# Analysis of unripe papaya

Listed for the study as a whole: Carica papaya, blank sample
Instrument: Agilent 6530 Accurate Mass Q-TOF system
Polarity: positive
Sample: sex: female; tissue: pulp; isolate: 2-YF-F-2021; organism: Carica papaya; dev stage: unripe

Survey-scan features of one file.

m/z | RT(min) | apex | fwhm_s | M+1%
130.967 | 5.56 | 1.8e3 | 17 | -
151.949 | 5.57 | 2.2e3 | 41 | -
125.986 | 5.58 | 3.9e3 | 39 | -
203.051 | 5.58 | 1.7e3 | 6 | -
143.003 | 5.61 | 2.0e3 | 2 | -
158.000 | 5.65 | 2.6e3 | 11 | -
112.007 | 5.66 | 2.4e3 | 94 | -
922.010 | 5.68 | 4.7e3 | 1 | 21
129.023 | 5.70 | 1.5e3 | 8 | -
152.038 | 5.70 | 1.4e3 | 2 | -
922.010 | 5.73 | 3.4e3 | 1 | -
182.978 | 5.75 | 2.0e3 | 21 | -
130.965 | 5.79 | 1.9e3 | 6 | -
149.953 | 5.80 | 3.0e3 | 9 | -
128.953 | 5.81 | 1.7e3 | 11 | -
129.020 | 5.81 | 1.5e3 | 6 | -
153.949 | 5.83 | 1.4e3 | 9 | -
143.001 | 5.85 | 2.5e3 | 17 | -
149.950 | 5.87 | 3.0e3 | 5 | -
122.963 | 5.87 | 1.8e3 | 3 | -
203.050 | 5.88 | 1.5e3 | 4 | -
130.965 | 5.88 | 1.8e3 | 6 | -
125.986 | 5.90 | 3.6e3 | 7 | -
175.977 | 5.90 | 1.5e3 | 7 | -
158.002 | 5.91 | 2.5e3 | 5 | -
182.981 | 5.91 | 1.5e3 | 2 | -
152.033 | 5.91 | 1.4e3 | 1 | -
130.967 | 5.92 | 1.6e3 | 3 | -
128.954 | 5.93 | 1.5e3 | 4 | -
151.950 | 5.94 | 1.9e3 | 6 | -
175.975 | 5.95 | 1.4e3 | 18 | -
122.964 | 5.95 | 2.0e3 | 12 | -
182.979 | 5.97 | 1.9e3 | 4 | -
130.965 | 5.99 | 1.8e3 | 9 | -
153.951 | 6.02 | 1.4e3 | 4 | -
128.951 | 6.02 | 1.7e3 | 19 | -
182.977 | 6.03 | 1.8e3 | 2 | -
203.050 | 6.03 | 1.4e3 | 7 | -
149.953 | 6.04 | 3.2e3 | 11 | -
84.960 | 6.04 | 3.6e3 | 187 | -
158.001 | 6.06 | 2.4e3 | 15 | -
111.009 | 6.08 | 2.3e3 | 11 | -
182.980 | 6.09 | 1.8e3 | 4 | -
149.952 | 6.15 | 3.2e3 | 15 | -
203.050 | 6.17 | 1.4e3 | 4 | -
182.976 | 6.17 | 1.8e3 | 9 | -
130.963 | 6.18 | 2.1e3 | 3 | -
223.988 | 6.18 | 1.4e3 | 5 | -
122.963 | 6.19 | 1.7e3 | 3 | -
125.986 | 6.19 | 3.6e3 | 15 | -
182.979 | 6.20 | 1.8e3 | 3 | -
122.964 | 6.25 | 1.7e3 | 7 | -
151.949 | 6.27 | 2.1e3 | 27 | -
153.949 | 6.28 | 1.4e3 | 7 | -
158.003 | 6.28 | 2.4e3 | 6 | -
130.965 | 6.32 | 2.2e3 | 18 | -
128.025 | 6.32 | 1.7e3 | 42 | -
158.003 | 6.34 | 2.2e3 | 2 | -
143.000 | 6.35 | 3.1e3 | 30 | -
112.006 | 6.36 | 2.6e3 | 26 | -
140.954 | 6.36 | 1.4e3 | 2 | -
223.985 | 6.37 | 1.5e3 | 4 | -
125.985 | 6.39 | 3.7e3 | 12 | -
153.947 | 6.39 | 1.5e3 | 11 | -
96.961 | 6.40 | 1.9e3 | 51 | -
151.948 | 6.42 | 2.1e3 | 9 | -
112.005 | 6.42 | 2.4e3 | 8 | -
203.050 | 6.42 | 1.4e3 | 11 | -
128.951 | 6.44 | 1.8e3 | 14 | -
122.963 | 6.44 | 1.8e3 | 13 | -
168.049 | 6.46 | 3.5e3 | 8 | -
149.952 | 6.52 | 3.3e3 | 14 | -
158.001 | 6.53 | 2.6e3 | 20 | -
922.010 | 6.54 | 4.2e3 | 1 | -
182.977 | 6.55 | 1.9e3 | 4 | -
111.010 | 6.56 | 2.7e3 | 25 | -
220.117 | 6.57 | 4.7e3 | 14 | -
182.981 | 6.57 | 1.9e3 | 2 | -
143.004 | 6.58 | 2.1e3 | 2 | -
922.010 | 6.59 | 3.5e3 | 1 | 25
203.052 | 6.61 | 1.4e3 | 7 | -
97.969 | 6.63 | 3.7e3 | 23 | -
143.001 | 6.64 | 2.6e3 | 5 | -
96.961 | 6.65 | 1.8e3 | 14 | -
112.006 | 6.66 | 2.5e3 | 8 | -
130.966 | 6.67 | 2.0e3 | 11 | -
232.982 | 6.68 | 1.4e3 | 10 | -
223.989 | 6.69 | 1.5e3 | 2 | -
220.115 | 6.73 | 2.0e3 | 2 | -
112.006 | 6.74 | 2.4e3 | 29 | -
128.951 | 6.75 | 1.6e3 | 11 | -
203.050 | 6.75 | 1.4e3 | 4 | -
158.003 | 6.77 | 2.3e3 | 3 | -
122.964 | 6.77 | 1.8e3 | 23 | -
152.038 | 6.77 | 1.5e3 | 3 | -
157.998 | 6.79 | 2.9e3 | 1 | -
158.002 | 6.84 | 2.2e3 | 6 | -
125.986 | 6.87 | 3.5e3 | 24 | -
153.951 | 6.87 | 1.7e3 | 3 | -
130.966 | 6.88 | 1.7e3 | 9 | -
